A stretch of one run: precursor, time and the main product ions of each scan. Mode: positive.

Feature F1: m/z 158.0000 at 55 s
78.9973 7
97.0078 45
106.9921 38
125.0027 100

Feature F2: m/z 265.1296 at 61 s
81.0450 6
99.0442 11
122.0714 68
123.0792 16
139.0979 12
144.0481 3
150.0665 6
167.0930 100
174.1030 5
202.0978 18
219.1240 9
237.1365 8
247.1201 28
265.1263 90

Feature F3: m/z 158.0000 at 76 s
78.9973 7
97.0078 41
106.9921 36
125.0027 100

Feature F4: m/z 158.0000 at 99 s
78.9974 7
97.0078 43
98.0603 3
106.9921 38
112.0758 5
125.0027 100
140.0707 4

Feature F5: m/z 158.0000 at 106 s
78.9974 6
97.0078 42
106.9921 34
112.0759 5
125.0027 100

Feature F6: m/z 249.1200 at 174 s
188.0946 5
203.1185 6
216.0897 8
231.1131 100
249.1236 47

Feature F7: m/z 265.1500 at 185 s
81.0449 4
122.0714 29
123.0792 29
191.1293 3
219.1500 26
220.0908 13
237.1169 14
247.1443 100

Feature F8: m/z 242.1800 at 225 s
122.0601 4
124.0757 4
136.0756 6
138.0914 4
150.0549 5
164.0701 7
168.0652 6
182.0812 24
192.0658 23
196.0977 4
196.1697 35
210.0764 100
224.0929 4

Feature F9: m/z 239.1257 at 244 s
133.0761 16
137.0711 3
147.0556 6
161.0715 4
179.0821 16
193.0988 6
207.0770 100
221.0928 82
239.1262 49

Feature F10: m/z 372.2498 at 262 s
83.0857 21
86.0602 24
100.1122 16
101.0598 19
114.0551 29
128.1071 48
150.0917 18
168.1387 11
178.0866 31
196.1334 100
210.1493 32
228.1242 15
228.1589 28
245.1855 13
255.1706 36
323.1966 48
340.2232 15
355.2229 28

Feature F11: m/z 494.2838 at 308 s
109.0649 4
110.0713 7
122.0720 3
123.0794 9
124.0873 7
124.9610 3
240.8240 3
283.1209 4
391.2288 4
436.2219 6
494.2843 100

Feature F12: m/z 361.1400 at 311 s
138.0550 6
166.0502 9
196.0965 8
226.0871 14
241.0978 30
255.1139 9
256.0967 6
268.0970 13
269.0921 18
283.1073 13
287.1023 21
301.1176 24
311.1023 16
315.1322 14
329.1137 18
333.1443 10
343.1216 5
361.1374 100

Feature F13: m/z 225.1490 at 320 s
95.0856 10
99.0441 27
107.0857 14
109.0650 12
109.1014 10
119.0857 13
123.0805 13
137.0962 28
147.1171 12
149.0964 20
161.0964 10
165.0912 13
165.1276 14
179.1068 18
189.1275 16
207.1026 19
207.1382 100
225.1467 82

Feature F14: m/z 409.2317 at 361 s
109.0649 11
123.0803 5
145.1018 5
147.0807 6
157.1016 12
171.1175 10
173.0967 5
199.1124 5
215.1079 5
299.1276 5
313.1420 5
317.1745 5
327.1583 8
345.1340 10
373.1671 12
391.1342 6
391.1758 14
409.2281 100

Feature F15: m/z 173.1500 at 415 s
99.0034 11
117.0912 5
122.0194 67
132.0038 17
145.1011 3
149.9406 4
150.0144 100

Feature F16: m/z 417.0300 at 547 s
117.0911 5
139.0731 9
155.0681 7
197.1149 3
213.1099 2
253.1404 2
255.1568 57
325.0271 16
381.0544 4
417.0305 100

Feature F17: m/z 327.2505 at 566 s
98.9843 82
174.9923 14
327.2503 100

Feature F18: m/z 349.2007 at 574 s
81.0702 9
89.0598 14
95.0855 9
105.0700 7
109.0653 9
119.0855 8
121.1009 8
123.0807 8
145.1012 11
151.0758 10
151.0968 15
159.1176 8
193.0861 23
281.1528 9
299.1638 11
317.1753 19
331.1910 10
349.1989 100

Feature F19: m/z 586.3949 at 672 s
121.1007 4
171.0651 7
182.0821 9
210.0762 6
217.1225 11
235.1330 56
242.1028 8
263.1283 35
281.1381 100
299.1487 6
337.2011 19
354.2289 6
421.2571 17
422.2604 32
526.3705 12
586.3906 22

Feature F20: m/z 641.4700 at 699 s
171.0652 12
205.1703 12
207.1387 7
216.1388 18
234.1489 20
235.1333 14
244.1334 10
253.1436 9
262.1437 19
280.1542 71
289.1909 7
293.1721 15
298.1646 54
317.1862 15
335.1967 26
365.1943 7
410.2916 10
477.3192 100

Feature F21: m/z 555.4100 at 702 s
107.0492 4
145.1013 4
162.1280 5
163.1120 11
181.1225 5
190.1228 23
191.1069 4
208.1335 14
209.1174 7
218.1179 6
236.1284 72
254.1388 100
366.2646 7
391.2824 17
555.4142 17

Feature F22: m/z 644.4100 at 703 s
176.1074 7
213.0766 8
214.1232 4
232.1344 3
233.1167 6
242.1184 3
250.1436 2
260.1288 9
278.1386 15
360.1412 3
372.1664 11
389.1935 3
412.2484 3
472.2673 10
524.3710 4
532.2923 2
584.3922 24
644.4145 100

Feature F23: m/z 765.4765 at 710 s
107.0854 3
191.1061 3
201.0910 3
219.1025 26
221.1175 4
237.1117 20
247.0969 22
262.1440 3
265.1066 26
283.1174 55
293.1022 4
307.1149 3
308.1487 24
325.1267 4
339.1801 3
593.3315 4
705.4603 15
765.4758 100

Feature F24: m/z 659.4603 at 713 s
205.1329 3
223.1452 7
251.1381 6
269.1491 10
273.1185 4
313.1865 3
331.1978 3
335.1932 5
353.2078 13
357.2485 4
381.2774 6
443.3194 5
465.3312 15
487.3132 7
547.3802 4
577.4586 21
599.4402 40
659.4566 100

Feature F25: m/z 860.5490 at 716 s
268.1692 6
286.1798 12
287.1654 3
296.1640 10
314.1746 24
316.1891 1
324.1603 4
332.1857 17
342.1710 8
360.1806 11
378.1910 10
516.2574 1
628.3824 5
688.4120 6
740.5065 6
748.4271 1
800.5290 13
860.5504 100

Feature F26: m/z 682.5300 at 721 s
139.1228 5
161.0598 10
179.0707 9
189.0548 8
197.0810 5
207.0659 17
223.1447 38
225.0761 100
243.0863 16
251.1395 6
269.1494 25
335.1964 11
335.2689 6
353.2071 14
355.2127 7
381.2756 15
465.3328 17
577.4587 45

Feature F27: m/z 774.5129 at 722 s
242.1542 7
260.1645 10
261.1487 3
270.1487 9
288.1591 13
298.1420 3
306.1693 8
316.1548 7
334.1651 10
352.1768 4
430.2209 3
490.2438 3
519.2924 3
542.3458 4
602.3659 7
654.4734 4
714.4916 18
774.5138 100

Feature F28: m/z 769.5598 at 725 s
242.1541 21
243.1386 13
260.1645 15
261.1491 6
270.1487 26
288.1591 41
289.1436 5
298.1439 8
306.1696 24
316.1544 27
334.1647 83
352.1759 100
380.1700 5
408.2391 34
421.2567 11
430.2932 15
477.3212 7
664.4963 7

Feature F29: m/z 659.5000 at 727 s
139.1233 14
223.1445 91
241.1550 8
251.1400 7
269.1496 62
331.2007 8
333.1447 6
335.1986 8
335.2680 11
353.2072 19
357.2508 6
381.2752 26
443.3238 17
465.3329 20
487.3146 19
547.3746 6
577.4586 18
599.4402 100

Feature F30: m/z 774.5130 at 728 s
242.1539 10
243.1375 5
260.1639 5
270.1487 8
272.1657 2
288.1594 13
289.1437 2
306.1708 6
316.1547 8
334.1651 12
352.1756 8
430.2215 4
486.2846 3
542.3445 5
602.3694 5
654.4733 4
714.4943 15
774.5139 100

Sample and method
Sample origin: Pseudo-nitzschia subpacifica
MS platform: Q-Exactive
Extract: filtered (DOM)
Material: culture dissolved organic matter
Project: Pseudonitzschia Metabolomes
Repository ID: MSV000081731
